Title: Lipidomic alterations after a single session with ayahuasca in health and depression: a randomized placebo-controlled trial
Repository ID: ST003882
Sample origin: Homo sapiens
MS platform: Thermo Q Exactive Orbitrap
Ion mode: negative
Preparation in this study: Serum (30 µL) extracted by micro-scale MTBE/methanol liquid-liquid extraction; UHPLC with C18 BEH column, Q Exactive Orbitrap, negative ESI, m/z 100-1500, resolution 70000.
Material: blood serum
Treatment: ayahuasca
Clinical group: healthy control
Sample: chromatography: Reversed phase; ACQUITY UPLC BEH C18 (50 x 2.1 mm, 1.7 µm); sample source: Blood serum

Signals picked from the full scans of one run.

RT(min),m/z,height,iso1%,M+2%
8.77,186.114,1.6e5,-,-
8.77,541.346,1.4e5,-,-
8.77,256.946,1.4e5,-,-
8.77,200.174,1.3e5,-,-
8.77,126.987,1.1e5,-,-
8.79,141.011,2.8e5,-,-
8.79,304.964,2.4e5,-,-
8.79,259.119,2.3e5,-,-
8.79,146.963,1.5e5,-,-
8.79,460.331,1.4e5,-,-
8.79,259.155,1.2e5,-,-
8.79,306.027,1.2e5,-,-
8.79,421.300,1.2e5,-,-
8.80,637.305,3.2e5,-,-
8.80,113.061,2.0e5,-,-
8.80,215.010,1.8e5,-,-
8.80,267.233,1.3e5,-,-
8.81,217.014,3.4e5,-,-
8.81,691.560,2.4e5,-,-
8.81,548.259,2.3e5,-,-
8.81,387.203,2.0e5,-,-
8.81,369.301,1.7e5,-,-
8.81,227.129,1.6e5,-,-
8.81,202.997,1.3e5,-,-
8.81,169.017,1.1e5,-,-
8.81,283.155,1.1e5,-,-
8.82,693.247,3.8e5,-,-
8.82,465.583,3.6e5,34,-
8.82,861.550,3.3e5,-,-
8.82,484.313,2.5e5,-,-
8.82,466.265,2.1e5,-,-
8.82,517.302,1.9e5,-,-
8.82,227.165,1.9e5,-,-
8.82,625.287,1.9e5,-,-
8.82,264.946,1.7e5,-,-
8.84,466.282,4.2e5,-,-
8.84,378.059,2.0e5,-,-
8.84,665.318,2.0e5,-,-
8.84,245.103,1.9e5,-,-
8.84,605.252,1.5e5,-,-
8.84,227.092,1.4e5,-,-
8.84,357.192,1.3e5,-,-
8.84,279.039,1.2e5,-,-
8.84,158.989,1.1e5,-,-
8.85,116.204,1.8e5,-,-
8.85,241.145,1.4e5,-,-
8.85,390.296,1.3e5,-,-
8.85,116.453,1.1e5,-,-
8.86,216.992,3.9e5,-,-
8.86,417.341,3.7e5,-,-
8.86,141.011,3.2e5,-,-
8.86,793.568,2.3e5,-,-
8.86,331.140,2.0e5,-,-
8.86,425.364,1.8e5,-,-
8.86,209.004,1.6e5,-,-
8.86,495.318,1.6e5,-,-
8.86,377.003,1.5e5,-,-
8.86,229.144,1.4e5,-,-
8.86,390.914,1.1e5,-,-
8.87,487.290,3.0e5,-,-
8.87,299.150,2.6e5,-,-
8.87,301.011,2.2e5,-,-
8.87,396.983,1.9e5,-,-
8.87,466.577,1.8e5,-,-
8.87,333.155,1.7e5,-,-
8.87,217.108,1.6e5,-,-
8.87,442.980,1.6e5,-,-
8.88,465.244,2.8e5,-,-
8.88,519.349,2.6e5,-,-
8.88,168.020,2.0e5,-,-
8.88,415.233,1.8e5,-,-
8.88,358.946,1.6e5,-,-
8.88,411.349,1.5e5,-,-
8.90,243.124,2.1e5,-,-
8.90,694.248,1.7e5,-,-
8.90,141.061,1.7e5,-,-
8.90,801.262,1.6e5,-,-
8.90,305.161,1.5e5,-,-
8.90,134.865,1.1e5,-,-
8.90,341.234,1.1e5,-,-
8.91,367.358,3.2e5,-,-
8.91,445.266,3.1e5,-,-
8.91,563.282,2.6e5,-,-
8.91,173.118,1.6e5,-,-
8.91,509.316,1.5e5,-,-
8.91,196.994,1.4e5,-,-
8.91,803.263,1.3e5,-,-
8.92,392.905,1.8e5,-,-
8.92,345.155,1.8e5,-,-
8.92,378.984,1.6e5,-,-
8.92,123.902,1.5e5,-,-
8.92,245.997,1.4e5,-,-
8.92,371.208,1.4e5,-,-
8.93,137.027,3.8e5,-,-
8.93,434.933,3.5e5,-,-
8.93,466.337,3.4e5,-,-
8.93,465.031,3.2e5,137,-
8.93,508.481,2.3e5,-,-
8.93,330.893,2.3e5,-,-
8.93,621.299,2.1e5,-,-
8.93,203.030,2.1e5,-,-
8.93,561.326,2.0e5,-,-
8.93,551.343,1.5e5,-,-
8.93,695.247,1.4e5,-,-
8.93,217.086,1.4e5,-,-
8.93,255.124,1.1e5,-,-
8.94,283.192,1.8e5,-,-
8.94,227.166,1.6e5,-,-
8.94,211.098,1.3e5,-,-
8.95,544.232,3.9e5,-,-
8.95,854.593,3.9e5,54,-
8.95,604.253,3.6e5,-,-
8.95,141.011,3.0e5,-,-
8.95,548.315,2.8e5,-,-
8.95,597.218,2.2e5,-,-
8.95,387.330,2.0e5,-,-
8.95,364.986,1.6e5,-,-
8.95,203.983,1.6e5,-,-
8.95,163.040,1.6e5,-,-
8.95,225.113,1.5e5,-,-
8.95,354.014,1.5e5,-,-
8.95,270.252,1.5e5,-,-
8.95,664.322,1.4e5,-,-
8.95,287.150,1.2e5,-,-
8.95,127.040,1.1e5,-,-
8.97,480.325,3.9e5,-,-
8.97,465.253,3.6e5,-,-
8.97,454.292,3.5e5,-,-
8.97,548.297,2.0e5,-,-
8.97,565.267,1.7e5,-,-
8.97,140.972,1.7e5,-,-
8.97,146.963,1.5e5,-,-
8.97,853.533,1.5e5,-,-
8.97,141.053,1.1e5,-,-
8.98,300.263,1.8e5,-,-
8.98,441.018,1.8e5,-,-
8.98,217.088,1.7e5,-,-
8.98,209.969,1.4e5,-,-
8.98,141.062,1.4e5,-,-
8.99,377.004,2.7e5,-,-
8.99,159.103,1.6e5,-,-
8.99,174.992,1.5e5,-,-
8.99,213.015,1.3e5,-,-
8.99,412.951,1.2e5,-,-
8.99,116.929,1.0e5,-,-
9.00,465.431,3.8e5,-,-
9.00,693.302,3.5e5,-,-
9.00,285.271,2.1e5,-,-
9.00,545.227,1.4e5,-,-
9.00,257.239,1.2e5,-,-
9.00,239.094,1.1e5,-,-
9.02,671.296,2.5e5,-,-
9.02,731.477,2.2e5,-,-
9.02,434.860,1.9e5,-,-
9.02,887.565,1.8e5,-,-
9.02,677.291,1.7e5,-,-
9.02,621.262,1.7e5,-,-
9.02,517.280,1.5e5,-,-
9.02,243.160,1.2e5,-,-
9.02,356.965,1.2e5,-,-
9.02,200.945,1.2e5,-,-
9.03,616.272,2.8e5,-,-
9.03,203.029,2.2e5,-,-
9.03,698.329,2.2e5,-,-
9.03,549.295,1.9e5,-,-
9.03,275.027,1.2e5,-,-
9.03,178.095,1.0e5,-,-
9.03,283.253,1.0e5,-,-
9.04,287.045,2.6e5,-,-
9.04,466.041,2.0e5,-,-
9.04,839.575,1.9e5,-,-
9.04,433.208,1.5e5,-,-
9.04,327.254,1.1e5,-,-
9.05,602.310,3.7e5,-,-
9.05,216.991,3.6e5,-,-
9.05,465.568,3.5e5,47,-
9.05,545.284,3.3e5,-,-
9.05,199.134,1.9e5,-,-
9.05,359.208,1.8e5,-,-
9.05,681.302,1.8e5,-,-
9.05,122.033,1.6e5,-,-
9.05,369.301,1.5e5,-,-
9.05,149.010,1.3e5,-,-
9.06,563.276,2.8e5,-,-
9.06,239.129,1.9e5,-,-
9.06,495.318,1.5e5,-,-
9.08,156.944,2.0e5,-,-
9.08,433.317,1.9e5,-,-
9.08,387.203,1.5e5,-,-
9.08,532.287,1.4e5,-,-
9.08,168.030,1.4e5,-,-
9.08,131.071,1.3e5,-,-
9.08,221.067,1.2e5,-,-
9.09,331.177,1.8e5,-,-
9.09,173.082,1.5e5,-,-
9.09,407.294,1.4e5,-,-
9.09,301.078,1.4e5,-,-
9.09,301.166,1.1e5,-,-
9.10,137.027,3.8e5,-,-
9.10,522.239,2.3e5,-,-
